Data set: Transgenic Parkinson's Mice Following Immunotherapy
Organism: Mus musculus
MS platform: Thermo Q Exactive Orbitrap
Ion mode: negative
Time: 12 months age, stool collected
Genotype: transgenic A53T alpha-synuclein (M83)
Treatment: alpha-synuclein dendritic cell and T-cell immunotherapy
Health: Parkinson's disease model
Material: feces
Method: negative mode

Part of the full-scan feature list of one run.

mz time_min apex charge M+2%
314.775 0.04 3.1e4 - -
530.978 0.04 2.3e4 - -
579.818 0.05 4.8e4 - -
570.804 0.05 2.3e4 - -
223.798 0.05 2.3e4 - -
225.796 0.05 1.5e4 - -
386.798 0.06 3.9e4 - -
377.833 0.06 4.1e4 - -
236.759 0.06 3.0e4 - -
686.750 0.06 2.7e4 - -
235.888 0.06 2.6e4 - -
474.835 0.06 2.4e4 - -
384.788 0.06 1.8e4 - -
402.849 0.06 1.5e4 - -
346.859 0.06 1.4e4 - -
233.890 0.07 5.2e4 - -
388.796 0.07 4.6e4 - -
325.906 0.07 3.8e4 - -
548.815 0.07 3.4e4 - -
754.738 0.07 2.5e4 - -
680.737 0.07 2.2e4 - -
543.820 0.07 2.1e4 - -
317.965 0.07 2.0e4 - -
313.903 0.07 1.8e4 - -
421.883 0.07 1.7e4 - -
379.830 0.08 3.7e4 - -
303.812 0.08 3.5e4 - -
408.976 0.08 2.4e4 - -
550.811 0.08 2.0e4 - -
510.790 0.08 1.5e4 - -
356.999 0.08 6.8e4 - -
286.957 0.08 6.8e4 - -
471.835 0.08 5.8e4 - -
291.952 0.08 2.6e4 - -
461.808 0.08 2.3e4 - -
500.802 0.08 1.4e4 - -
536.830 0.08 1.4e4 - -
385.952 0.09 6.6e4 - -
371.900 0.09 4.5e4 - -
394.980 0.09 2.4e4 - -
620.864 0.09 2.4e4 - -
618.798 0.09 2.3e4 - -
338.892 0.09 2.1e4 - -
612.804 0.09 1.8e4 - -
470.798 0.09 1.8e4 - -
242.852 0.09 1.5e4 - -
503.798 0.09 1.5e4 - -
256.920 0.09 1.4e4 - -
343.905 0.09 4.7e4 - -
524.848 0.09 4.1e4 - -
250.884 0.09 3.6e4 - -
214.926 0.09 3.6e4 - -
486.885 0.09 2.5e4 - -
376.851 0.09 2.3e4 - -
511.831 0.09 2.3e4 - -
442.842 0.09 2.0e4 - -
612.750 0.09 1.6e4 - -
204.897 0.09 1.6e4 - -
537.827 0.09 1.6e4 - -
326.187 0.09 1.5e4 - -
725.735 0.09 1.4e4 - -
394.817 0.10 6.3e4 - -
220.966 0.10 4.4e4 - -
231.931 0.10 4.2e4 - -
298.943 0.10 2.9e4 - -
748.724 0.10 2.7e4 - -
611.809 0.10 2.6e4 - -
590.801 0.10 2.4e4 - -
436.806 0.10 2.3e4 - -
233.930 0.10 2.1e4 - -
292.902 0.10 1.5e4 - -
405.848 0.10 1.4e4 - -
434.809 0.11 5.8e4 - -
293.884 0.11 2.6e4 - -
307.855 0.11 2.3e4 - -
289.956 0.11 2.1e4 - -
816.713 0.11 1.8e4 - -
522.815 0.11 1.7e4 - -
690.693 0.11 1.5e4 - -
412.896 0.11 1.4e4 - -
529.795 0.11 5.8e4 - -
324.942 0.11 2.6e4 - -
375.843 0.11 2.6e4 - -
297.900 0.11 2.1e4 - -
221.800 0.11 2.0e4 - -
315.911 0.11 1.8e4 - -
620.798 0.11 1.6e4 - -
316.855 0.11 1.5e4 - -
625.797 0.12 5.2e4 - -
460.810 0.12 3.4e4 - -
394.831 0.12 2.9e4 - -
303.913 0.12 2.7e4 - -
394.940 0.12 2.6e4 - -
558.812 0.12 2.4e4 - -
605.816 0.12 2.3e4 - -
421.835 0.12 2.3e4 - -
479.794 0.12 2.3e4 - -
555.814 0.12 2.1e4 - -
814.772 0.12 1.9e4 - -
670.779 0.12 1.6e4 - -
822.725 0.12 2.4e4 - -
248.977 0.12 1.8e4 - -
275.918 0.12 1.7e4 - -
394.975 0.13 5.0e4 - -
249.002 0.13 1.6e4 - -
318.952 0.13 1.6e4 - -
556.814 0.13 1.5e4 - -
394.932 0.14 3.2e4 - -
530.759 0.14 2.7e4 - -
394.802 0.14 2.1e4 - -
433.801 0.14 1.8e4 - -
997.684 0.14 1.6e4 - -
384.914 0.15 1.5e4 - -
334.897 0.15 4.3e4 - -
593.837 0.15 3.0e4 - -
578.855 0.15 1.8e4 - -
530.752 0.16 4.4e4 - -
302.819 0.16 3.3e4 - -
542.781 0.16 2.1e4 - -
523.868 0.16 2.1e4 - -
684.789 0.16 2.0e4 - -
412.938 0.16 1.8e4 - -
518.767 0.16 1.5e4 - -
882.761 0.17 2.3e4 - -
522.834 0.17 1.5e4 - -
300.879 0.18 1.8e4 - -
577.860 0.18 2.1e4 - -
394.794 0.18 1.6e4 - -
717.791 0.19 3.6e4 - -
623.863 0.20 2.7e4 - -
407.883 0.20 2.1e4 - -
474.867 0.20 2.0e4 - -
586.902 0.20 1.7e4 - -
614.827 0.20 1.6e4 - -
596.856 0.20 6.3e4 - -
806.754 0.20 3.7e4 - -
530.775 0.20 2.4e4 - -
784.775 0.20 1.9e4 - -
1085.722 0.21 1.8e4 - -
505.895 0.21 1.7e4 - -
314.083 0.21 1.7e4 - -
530.759 0.21 4.6e4 - -
394.962 0.21 3.8e4 - -
678.829 0.21 3.7e4 - -
530.739 0.21 3.5e4 - -
810.774 0.21 3.4e4 - -
531.001 0.21 3.3e4 - -
654.888 0.21 3.2e4 - -
669.842 0.21 2.7e4 - -
683.841 0.21 2.3e4 - -
1078.702 0.21 2.0e4 - -
422.932 0.21 1.6e4 - -
870.802 0.22 5.5e4 - -
522.914 0.22 3.4e4 - -
729.814 0.22 2.8e4 - -
682.884 0.22 2.6e4 - -
851.753 0.22 1.6e4 - -
500.802 0.22 1.4e4 - -
530.752 0.23 4.2e4 - -
949.746 0.23 3.8e4 - -
608.768 0.23 3.5e4 - -
852.763 0.23 3.2e4 - -
946.749 0.23 2.6e4 - -
394.832 0.23 2.3e4 - -
530.942 0.23 2.2e4 - -
580.860 0.23 1.7e4 - -
226.990 0.23 1.6e4 - -
530.540 0.23 1.4e4 - -
530.729 0.23 4.1e4 - -
394.807 0.23 3.7e4 - -
463.841 0.23 3.0e4 - -
865.788 0.23 2.2e4 - -
858.768 0.23 1.9e4 - -
1084.719 0.24 5.5e4 - -
530.989 0.24 4.7e4 - -
968.743 0.24 4.7e4 - -
394.970 0.24 4.5e4 - -
810.808 0.24 3.7e4 - -
600.855 0.24 3.2e4 - -
794.802 0.24 2.9e4 - -
947.748 0.24 2.9e4 - -
936.794 0.24 2.3e4 - -
543.858 0.24 2.0e4 - -
679.797 0.24 1.6e4 - -
742.822 0.24 1.6e4 - -
984.716 0.24 3.7e4 - -
530.930 0.24 3.3e4 - -
1074.764 0.24 3.0e4 - -
997.685 0.24 2.3e4 - -
475.855 0.24 2.1e4 - -
746.784 0.24 2.1e4 - -
1000.689 0.24 1.7e4 - -
609.856 0.24 1.7e4 - -
654.862 0.24 1.6e4 - -
712.836 0.24 1.4e4 - -
770.866 0.25 2.9e4 - -
838.786 0.25 2.8e4 - -
610.770 0.25 2.6e4 - -
950.746 0.25 1.7e4 - -
566.836 0.25 1.6e4 - -
